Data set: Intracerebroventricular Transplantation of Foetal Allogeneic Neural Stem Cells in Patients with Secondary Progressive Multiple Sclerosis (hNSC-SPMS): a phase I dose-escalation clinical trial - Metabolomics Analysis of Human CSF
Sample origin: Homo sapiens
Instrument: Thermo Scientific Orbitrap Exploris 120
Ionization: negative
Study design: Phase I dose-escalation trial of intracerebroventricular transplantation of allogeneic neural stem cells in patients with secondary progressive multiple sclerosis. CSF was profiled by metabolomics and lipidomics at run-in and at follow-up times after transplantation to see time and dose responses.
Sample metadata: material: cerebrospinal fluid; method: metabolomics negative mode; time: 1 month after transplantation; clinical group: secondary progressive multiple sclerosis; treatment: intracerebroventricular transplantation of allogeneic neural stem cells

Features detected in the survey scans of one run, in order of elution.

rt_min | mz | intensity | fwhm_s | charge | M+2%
3.96 | 93.0207 | 1.0e5 | 3 | - | -
3.96 | 174.8872 | 7.5e4 | 16 | - | -
3.97 | 118.9269 | 2.2e5 | 2 | - | -
3.98 | 294.8311 | 9.3e5 | 8 | 1 | 2
3.98 | 292.8367 | 1.1e5 | 8 | - | -
3.98 | 118.9269 | 2.1e5 | 1 | - | -
3.98 | 314.0824 | 7.2e4 | 3 | - | -
3.99 | 161.1004 | 9.9e4 | 15 | - | -
3.99 | 256.8463 | 3.3e5 | 15 | - | -
3.99 | 214.8593 | 1.6e5 | 9 | - | -
4.00 | 218.8519 | 9.5e4 | 9 | - | -
4.00 | 316.8901 | 9.1e4 | 17 | 1 | 19
4.00 | 505.9885 | 9.4e4 | 19 | - | -
4.00 | 93.0207 | 1.1e5 | 4 | - | -
4.00 | 257.8465 | 7.8e4 | 14 | - | -
4.01 | 217.8539 | 3.4e5 | 10 | - | -
4.02 | 316.7791 | 9.9e4 | 6 | - | -
4.02 | 296.8292 | 6.7e4 | 9 | - | -
4.03 | 236.8779 | 6.4e4 | 14 | - | -
4.06 | 156.9211 | 1.2e5 | 31 | - | -
4.07 | 93.0207 | 1.0e5 | 2 | - | -
4.08 | 118.9269 | 1.8e5 | 11 | - | -
4.10 | 220.9136 | 1.3e5 | 30 | - | -
4.12 | 178.9030 | 6.9e4 | 26 | - | -
4.15 | 93.0207 | 1.0e5 | 4 | - | -
4.16 | 100.9857 | 1.0e5 | 10 | - | -
4.16 | 392.9380 | 6.4e4 | 6 | - | -
4.16 | 182.9887 | 6.3e4 | 6 | - | -
4.16 | 204.9706 | 2.1e5 | 9 | - | -
4.16 | 352.9454 | 9.5e4 | 6 | - | -
4.16 | 310.9350 | 7.9e4 | 6 | - | -
4.17 | 99.0064 | 4.1e5 | 8 | - | -
4.17 | 181.0095 | 1.6e5 | 7 | - | -
4.17 | 270.9424 | 1.2e5 | 7 | - | -
4.17 | 162.9601 | 7.6e4 | 7 | - | -
4.17 | 272.9581 | 7.0e4 | 7 | - | -
4.17 | 118.9696 | 6.6e4 | 10 | - | -
4.17 | 112.9857 | 3.2e5 | 10 | - | -
4.17 | 246.9812 | 1.7e5 | 8 | - | -
4.17 | 232.9656 | 1.3e5 | 6 | - | -
4.17 | 286.9737 | 1.2e5 | 8 | - | -
4.17 | 190.9550 | 7.4e4 | 7 | - | -
4.17 | 176.9837 | 6.5e4 | 9 | - | -
4.18 | 106.0411 | 1.4e5 | 20 | - | -
4.20 | 93.0207 | 1.0e5 | 3 | - | -
4.23 | 93.0207 | 9.1e4 | 2 | - | -
4.25 | 93.0207 | 1.1e5 | 7 | - | -
4.37 | 126.9647 | 3.9e5 | 1 | - | -
4.49 | 93.0207 | 1.1e5 | 9 | - | -
4.50 | 93.0207 | 9.7e4 | 5 | - | -
4.61 | 93.0207 | 1.0e5 | 2 | - | -
4.63 | 160.8927 | 1.6e5 | 4 | - | -
4.70 | 126.9647 | 4.1e5 | 5 | - | -
4.74 | 93.0207 | 1.0e5 | 11 | - | -
4.75 | 160.8927 | 1.5e5 | 19 | - | -
4.75 | 98.0248 | 1.5e5 | 33 | - | -
4.82 | 126.9647 | 4.3e5 | 11 | - | -
4.96 | 126.9647 | 4.3e5 | 6 | - | -
